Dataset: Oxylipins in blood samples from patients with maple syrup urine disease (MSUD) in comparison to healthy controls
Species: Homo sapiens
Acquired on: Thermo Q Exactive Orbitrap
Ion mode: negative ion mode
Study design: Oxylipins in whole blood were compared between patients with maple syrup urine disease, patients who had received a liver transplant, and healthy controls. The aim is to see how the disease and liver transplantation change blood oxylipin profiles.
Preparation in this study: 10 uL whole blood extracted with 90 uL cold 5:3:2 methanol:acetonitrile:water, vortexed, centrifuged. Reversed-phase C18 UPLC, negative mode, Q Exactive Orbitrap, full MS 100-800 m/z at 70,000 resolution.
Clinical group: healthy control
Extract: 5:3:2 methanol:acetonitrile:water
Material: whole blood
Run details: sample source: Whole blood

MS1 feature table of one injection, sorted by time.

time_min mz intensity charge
2.61 113.988 6.9e4 -
2.61 197.807 6.3e4 -
2.61 183.897 5.6e4 -
2.62 546.248 7.4e4 -
2.62 308.916 6.1e4 -
2.62 371.125 6.1e4 -
2.62 116.931 5.5e4 -
2.62 459.224 5.1e4 -
2.62 283.155 1.7e5 -
2.62 245.034 9.5e4 -
2.62 255.822 6.6e4 -
2.62 592.254 6.4e4 -
2.62 597.236 5.8e4 -
2.62 462.286 5.7e4 -
2.63 266.020 9.4e4 -
2.63 257.819 6.3e4 -
2.63 682.302 5.1e4 -
2.63 276.049 3.9e5 1
2.63 411.239 1.8e5 1
2.63 338.020 9.2e4 -
2.63 497.117 6.5e4 -
2.64 435.146 4.5e5 1
2.64 462.228 3.5e5 1
2.64 460.213 2.3e5 1
2.64 329.115 2.3e5 1
2.64 200.129 1.4e5 -
2.64 246.905 1.2e5 -
2.64 425.118 9.8e4 -
2.64 425.906 7.3e4 -
2.64 387.114 7.1e4 -
2.64 249.978 6.7e4 -
2.64 373.979 6.4e4 -
2.64 503.134 6.3e4 -
2.64 276.037 6.1e4 -
2.64 479.970 5.7e4 -
2.64 469.226 5.6e4 -
2.64 385.851 5.1e4 -
2.64 295.116 5.1e4 -
2.65 618.958 1.6e5 -
2.65 244.908 1.1e5 -
2.65 147.029 7.6e4 -
2.65 170.832 6.9e4 -
2.65 289.106 3.0e5 1
2.65 159.117 3.0e5 1
2.65 177.128 2.0e5 -
2.65 399.185 1.8e5 1
2.65 522.189 1.7e5 -
2.65 351.076 8.1e4 -
2.65 161.885 7.2e4 -
2.65 484.211 5.1e4 -
2.65 220.941 5.1e4 -
2.66 221.118 2.7e5 1
2.66 165.836 7.2e4 -
2.66 181.123 9.6e4 -
2.66 114.950 6.1e4 -
2.66 127.111 5.8e4 -
2.67 415.198 2.5e5 1
2.67 239.090 1.2e5 -
2.67 371.190 8.7e4 -
2.67 403.088 8.2e4 -
2.67 397.072 7.4e4 -
2.67 301.061 6.3e4 -
2.68 335.102 4.5e5 1
2.68 197.118 2.2e5 -
2.68 269.129 8.6e4 -
2.68 371.078 5.7e4 -
2.68 183.102 3.5e5 1
2.68 148.949 1.7e5 -
2.68 211.133 1.2e5 -
2.68 168.835 5.6e4 -
2.68 116.931 5.2e4 -
2.69 178.948 1.4e5 -
2.69 165.127 1.4e5 -
2.69 660.318 1.3e5 -
2.69 427.216 1.1e5 -
2.69 556.234 9.0e4 -
2.69 203.128 8.6e4 -
2.69 271.155 7.7e4 -
2.69 498.290 7.6e4 -
2.69 481.208 5.6e4 -
2.69 167.107 5.2e4 -
2.69 511.218 5.2e4 -
2.69 252.073 5.1e4 -
2.70 474.228 3.0e5 1
2.70 383.208 2.5e5 1
2.70 543.209 2.1e5 1
2.70 532.233 1.2e5 -
2.70 232.922 5.7e4 -
2.70 375.120 5.7e4 -
2.70 496.211 5.6e4 -
2.70 239.119 5.4e4 -
2.71 327.135 1.7e5 -
2.71 472.661 1.1e5 -
2.71 448.307 1.1e5 -
2.71 473.216 6.5e4 -
2.71 159.884 5.5e4 -
2.71 273.135 1.2e5 -
2.72 160.975 2.1e5 -
2.72 413.218 2.0e5 -
2.72 204.966 7.1e4 -
2.74 373.141 3.1e5 1
2.74 472.212 2.3e5 -
2.74 471.243 1.1e5 -
2.75 639.247 1.7e5 1
2.75 371.125 1.2e5 -
2.75 283.109 7.0e4 -
2.75 473.163 6.0e4 -
2.75 260.916 5.7e4 -
2.76 343.130 1.8e5 -
2.76 160.975 1.7e5 -
2.77 638.274 1.8e5 1
2.77 337.143 1.6e5 -
2.77 514.223 1.1e5 -
2.77 516.239 5.2e4 -
2.77 310.164 2.1e5 -
2.77 474.228 1.9e5 1
2.77 437.217 8.1e4 -
2.77 237.113 7.6e4 -
2.79 225.074 1.0e5 -
2.79 160.975 1.8e5 -
2.79 431.229 7.7e4 -
2.79 113.096 7.3e4 -
2.79 201.149 5.3e4 -
2.81 522.189 1.6e5 1
2.81 469.227 1.2e5 -
2.82 169.086 5.1e5 1
2.82 145.035 7.8e4 -
2.82 194.883 2.6e5 -
2.82 102.955 1.7e5 -
2.82 180.972 1.7e5 -
2.82 215.051 1.0e5 -
2.82 413.255 1.0e5 -
2.82 156.998 9.3e4 -
2.82 415.216 6.6e4 -
2.82 232.915 6.1e4 -
2.82 146.897 5.6e4 -
2.82 311.187 5.5e4 -
2.82 329.902 5.4e4 -
2.82 116.924 5.4e4 -
2.83 322.887 8.0e4 -
2.83 574.279 6.1e4 -
2.83 141.091 2.5e5 -
2.83 464.302 6.1e4 -
2.84 281.101 7.1e4 -
2.85 251.096 1.3e5 -
2.85 343.130 8.9e4 -
2.85 268.983 7.8e4 -
2.85 254.623 3.9e5 2
2.85 223.097 7.4e4 -
2.86 130.982 2.8e5 -
2.86 510.253 2.0e5 1
2.86 265.144 8.4e4 -
2.86 267.124 6.3e4 -
2.87 175.112 1.1e5 -
2.87 176.959 7.6e4 -
2.87 188.951 5.1e4 -
2.88 445.245 5.0e5 1
2.88 371.244 2.1e5 -
2.88 263.628 1.1e5 -
2.88 435.216 5.3e4 -
2.88 448.307 5.1e4 -
2.88 528.264 1.3e5 1
2.88 228.132 5.2e4 -
2.90 670.302 4.7e5 1
2.90 548.263 2.3e5 1
2.90 239.090 1.9e5 -
2.90 379.140 1.2e5 -
2.90 301.061 9.3e4 -
2.90 428.226 9.1e4 -
2.90 692.284 5.5e4 -
2.90 127.112 4.2e5 1
2.90 171.138 3.1e5 -
2.90 360.240 1.3e5 -
2.90 195.099 5.8e4 -
2.90 579.282 5.5e4 -
2.90 372.248 5.2e4 -
2.91 249.113 4.4e5 1
2.91 280.622 1.6e5 2
2.91 496.275 1.1e5 1
2.91 125.096 7.6e4 -
2.92 437.162 1.9e5 1
2.92 223.134 7.8e4 -
2.92 317.101 5.1e4 -
2.92 618.307 3.8e5 1
2.92 197.118 1.1e5 -
2.92 495.026 9.0e4 -
2.92 684.318 6.8e4 -
2.93 367.213 5.0e5 1
2.93 497.023 7.0e4 -
2.93 471.242 6.8e4 -
2.93 565.302 2.4e5 1
2.93 415.216 7.8e4 -
2.93 551.250 5.4e4 -
2.93 510.283 5.1e4 -
2.93 495.260 5.1e4 -
2.94 640.291 8.9e4 -
2.95 537.234 1.0e5 -
2.95 241.105 8.0e4 -
2.96 283.109 1.1e5 -
2.96 550.280 8.9e4 -
